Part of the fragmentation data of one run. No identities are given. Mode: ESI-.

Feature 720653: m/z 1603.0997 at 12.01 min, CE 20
300.0133|54, 327.1765|71, 406.7171|47, 771.5200|37,
773.5324|40, 795.5409|50, 807.5009|69, 827.6600|31,
828.5598|1000, 829.4423|21, 829.5653|49, 830.4995|67,
830.5839|31, 885.5515|42, 1024.0641|48, 1105.1519|38,
1405.0507|49, 1603.0880|194

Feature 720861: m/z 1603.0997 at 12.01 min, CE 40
485.0006|79, 508.2039|63, 577.0145|37, 683.4631|47,
771.5188|215, 772.5244|95, 774.5401|47, 828.5611|1000,
828.9476|31, 829.4825|38, 829.5603|91, 851.7988|39,
859.5245|42, 869.5463|49, 1242.2463|59, 1307.0586|41,
1349.9528|52, 1523.0106|40

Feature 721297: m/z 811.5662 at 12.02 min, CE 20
112.9845|67, 162.0578|78, 204.9852|31, 281.2480|59,
295.2607|35, 303.2309|137, 304.2313|39, 319.2673|62,
329.2467|136, 329.2993|49, 330.2543|99, 539.0289|70,
556.8813|77, 743.4594|43, 750.5449|44, 751.5451|1000,
752.5284|34, 775.6819|36

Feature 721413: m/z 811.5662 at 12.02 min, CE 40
185.0826|365, 279.2400|214, 281.2459|863, 287.9858|295,
296.2602|207, 303.2301|789, 304.2337|543, 305.2437|253,
319.2640|1000, 329.2448|331, 330.2488|991, 356.9792|426,
417.9854|295, 448.0039|316, 450.0134|374, 499.2913|319,
544.9791|407, 798.9894|393

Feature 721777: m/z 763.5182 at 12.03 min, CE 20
169.0038|66, 239.2036|67, 241.2173|102, 253.2137|64,
254.2227|142, 255.2294|76, 256.2353|127, 267.2208|59,
284.2466|55, 301.2128|54, 304.2372|102, 327.2310|122,
328.2346|294, 329.2514|88, 453.2818|95, 459.9737|57,
703.5121|200, 763.5124|1000

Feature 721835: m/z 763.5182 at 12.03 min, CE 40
140.0091|353, 192.1842|164, 194.0857|463, 239.2059|148,
242.2168|142, 253.1910|331, 253.2171|418, 254.2254|144,
255.2325|1000, 256.2331|452, 283.2498|224, 297.2298|239,
327.2328|129, 328.2381|368, 329.2472|153, 416.9600|151,
538.9799|143, 705.6367|192

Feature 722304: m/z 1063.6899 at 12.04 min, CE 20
193.0878|649, 322.3493|221, 552.4451|866, 576.7000|332,
635.0787|379, 640.8388|196, 656.9909|561, 754.9932|338,
762.5229|361, 778.9598|351, 835.0376|1000, 843.5387|257,
974.5353|522, 983.1801|351, 999.0762|350, 1028.0911|270,
1043.1251|265, 1045.0316|438

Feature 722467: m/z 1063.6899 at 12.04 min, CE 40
150.0112|611, 224.9980|448, 279.2111|658, 281.2425|585,
283.1347|535, 564.0008|1000, 587.5004|136, 622.7609|184,
650.9963|913, 653.6731|250, 657.0031|552, 675.9713|358,
735.4324|126, 817.5287|150, 826.9792|249, 845.9851|441,
955.0510|178, 985.0938|433

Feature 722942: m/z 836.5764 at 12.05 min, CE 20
163.1127|69, 204.9900|56, 285.2107|56, 286.9866|72,
329.2479|264, 330.2525|71, 360.0136|62, 370.9934|114,
375.0029|105, 446.2963|69, 464.3134|91, 540.9697|62,
604.0054|89, 618.4211|73, 628.9821|54, 776.5568|1000,
777.5605|145, 819.6160|70

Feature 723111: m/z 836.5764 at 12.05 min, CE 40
241.0118|124, 242.0121|205, 255.2272|137, 264.9842|113,
280.2354|428, 283.2636|174, 284.2585|108, 285.2602|325,
286.2661|138, 303.2358|124, 311.2379|166, 329.2495|1000,
332.0139|129, 391.2270|239, 393.2251|193, 419.2566|176,
464.3135|432, 495.0047|101

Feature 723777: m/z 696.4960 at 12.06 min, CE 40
121.0659|163, 138.0986|358, 140.0135|227, 142.9895|292,
173.0042|209, 205.1973|217, 245.0012|166, 253.2163|262,
293.0222|313, 297.0734|420, 303.2314|1000, 325.0082|342,
331.9904|161, 357.0109|276, 410.2722|404, 474.9731|222,
496.4286|196, 526.6243|166

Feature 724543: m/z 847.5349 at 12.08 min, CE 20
156.1118|46, 281.2483|59, 295.2652|65, 297.0351|82,
307.2567|55, 403.2245|39, 407.9988|58, 417.2427|45,
494.0389|58, 623.0090|48, 663.0050|55, 673.0151|39,
695.0026|38, 727.0198|43, 748.5218|48, 803.0038|37,
827.0098|49, 847.5380|1000

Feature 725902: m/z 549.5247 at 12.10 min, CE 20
137.0628|92, 214.9900|62, 234.9825|39, 260.9909|27,
261.0101|9, 267.0038|68, 268.0086|9, 269.2094|44,
331.0175|49, 334.9866|37, 337.8558|19, 339.9704|22,
378.9706|51, 401.8832|34, 404.9928|55, 473.4010|20,
506.5029|35, 549.5261|1000

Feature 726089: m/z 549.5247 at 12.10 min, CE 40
111.0450|220, 122.0396|151, 137.9996|174, 143.0102|84,
167.2183|12, 216.9872|68, 229.9004|19, 233.1538|11,
238.9929|139, 260.7728|12, 307.8472|11, 364.1334|38,
366.7187|16, 387.3580|67, 404.9942|118, 457.1132|11,
467.0529|15, 549.5291|1000

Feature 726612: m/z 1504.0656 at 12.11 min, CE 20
529.0405|25, 558.0314|26, 687.0346|23, 738.4914|22,
739.5418|72, 740.5444|1000, 741.5458|82, 747.5137|21,
762.5127|38, 773.5364|32, 774.5303|23, 797.5364|31,
1062.5394|41, 1303.9106|37, 1440.0896|22, 1504.0773|222

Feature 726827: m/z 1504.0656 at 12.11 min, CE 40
241.2172|87, 283.2450|44, 288.2905|197, 419.0001|42,
599.0220|47, 688.5012|40, 722.5195|45, 731.0173|31,
739.5473|107, 740.5450|1000, 741.5490|100, 747.5159|64,
748.5023|59, 773.5328|146, 774.5384|66, 789.5302|35,
1098.8083|31, 1444.0864|40

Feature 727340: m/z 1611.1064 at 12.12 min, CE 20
415.0302|24, 579.2713|33, 711.6104|45, 740.5445|70,
773.5244|27, 821.5103|24, 829.5522|34, 847.5394|23,
848.5372|26, 860.5270|41, 869.5550|1000, 869.7936|25,
869.8651|22, 870.1877|28, 870.5604|219, 871.5462|22,
1520.0785|56, 1611.1127|39

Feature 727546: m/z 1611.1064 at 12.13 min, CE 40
129.0186|53, 152.9931|21, 251.2006|51, 288.2893|24,
403.2660|27, 469.2574|22, 740.5361|25, 741.5483|45,
773.5284|20, 816.5467|53, 821.5427|33, 847.5228|32,
869.5536|1000, 870.5621|220, 871.5615|42, 1141.0261|25

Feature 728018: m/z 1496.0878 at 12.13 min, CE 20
241.2171|57, 276.9893|59, 421.0310|94, 466.0008|50,
675.5829|35, 712.9978|33, 732.4732|42, 740.5477|1000,
741.5425|197, 742.5103|37, 748.5301|37, 753.5355|146,
773.5292|182, 774.5380|176, 775.5309|41, 786.9939|78,
1370.0360|40, 1496.0851|422

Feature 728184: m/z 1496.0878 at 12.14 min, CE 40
241.2178|21, 252.0032|22, 255.2341|27, 281.2366|28,
287.2823|50, 288.2886|52, 289.2837|25, 377.2158|39,
738.3403|22, 739.5388|39, 740.5444|1000, 741.5517|159,
747.5168|41, 754.5380|46, 773.5352|56, 774.5364|126

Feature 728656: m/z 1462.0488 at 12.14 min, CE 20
287.2817|30, 740.4894|35, 740.5448|1000, 741.5492|50,
1361.0654|30

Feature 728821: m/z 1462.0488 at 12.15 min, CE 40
209.0204|21, 241.2166|63, 281.2474|22, 288.2947|146,
527.0104|32, 578.2511|44, 739.5332|22, 740.5462|1000,
741.5475|154, 747.5120|32, 869.9763|23, 1338.0094|23

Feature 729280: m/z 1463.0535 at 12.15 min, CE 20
225.0117|81, 344.4200|67, 476.7710|30, 578.9992|30,
712.4773|45, 720.4805|42, 721.4952|81, 722.5015|62,
740.5463|1000, 741.5504|732, 742.5622|54, 747.5137|32,
762.5012|42, 773.5274|89, 774.5475|29, 800.5519|45,
982.6342|43, 1463.0369|63

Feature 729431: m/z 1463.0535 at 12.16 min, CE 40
119.1450|33, 152.9958|53, 281.2494|68, 288.2908|200,
350.9614|54, 602.0164|25, 702.9543|30, 740.5459|1000,
741.5018|37, 741.5504|632, 742.5603|47, 762.0115|24,
773.5275|25, 1014.9550|46, 1160.7062|45, 1243.0204|24,
1264.9998|24, 1343.0471|37

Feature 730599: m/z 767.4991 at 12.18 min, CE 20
253.0099|64, 319.2278|78, 352.9797|24, 369.0066|77,
375.2294|21, 376.2355|48, 395.0489|35, 433.0134|22,
449.9935|109, 454.0336|17, 474.9877|36, 477.9740|58,
479.0045|15, 538.9924|51, 561.5547|68, 679.4757|20,
680.4794|88, 767.4998|1000

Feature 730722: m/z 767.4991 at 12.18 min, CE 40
137.0857|43, 166.0116|79, 222.1803|24, 253.2168|27,
288.2815|76, 289.2929|71, 370.0182|65, 375.1888|65,
375.2335|62, 376.2336|57, 378.2511|82, 382.2530|48,
457.9931|35, 484.9769|35, 539.2823|18, 553.0330|48,
587.0113|52, 767.4962|1000

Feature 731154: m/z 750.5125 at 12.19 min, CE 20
152.9894|145, 227.1870|111, 238.2149|134, 255.2336|100,
256.2403|135, 257.1594|67, 259.0698|143, 269.2474|188,
293.0011|178, 303.2317|694, 304.2355|73, 309.1747|168,
328.9958|186, 464.2765|281, 490.2916|79, 546.0078|79,
690.5003|273, 750.5102|1000

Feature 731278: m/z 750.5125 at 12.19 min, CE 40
163.0718|124, 168.0028|308, 170.9851|270, 205.1940|213,
225.1857|90, 227.2046|461, 255.2321|1000, 259.2392|145,
269.2449|157, 271.2246|183, 281.2509|160, 303.2328|884,
375.2321|99, 446.2647|299, 449.9661|105, 480.9676|194,
493.9838|104, 692.9923|109

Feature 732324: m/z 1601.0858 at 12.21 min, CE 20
740.5421|21, 819.5363|49, 859.5339|1000, 860.5408|315,
861.5468|34, 1151.1956|29, 1601.0831|86

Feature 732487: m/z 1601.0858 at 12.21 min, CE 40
134.9889|23, 298.9869|31, 581.2976|29, 599.3110|31,
859.4458|24, 859.5324|1000, 860.5294|244, 887.5590|28,
910.5328|22, 1001.8457|36, 1583.1107|21

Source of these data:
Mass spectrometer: Agilent 6560 Ion Mobility
This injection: run type: pooled QC; method: negative mode, DDA, reversed phase lipidomics; chromatography: Reversed phase; Thermo Hypersil GOLD aQ (100 x 2.1mm,1.9um); material: Kidney
Title: Hypertonic stress promotes intracellular lipid accumulation via glutamine anaplerosis
Repository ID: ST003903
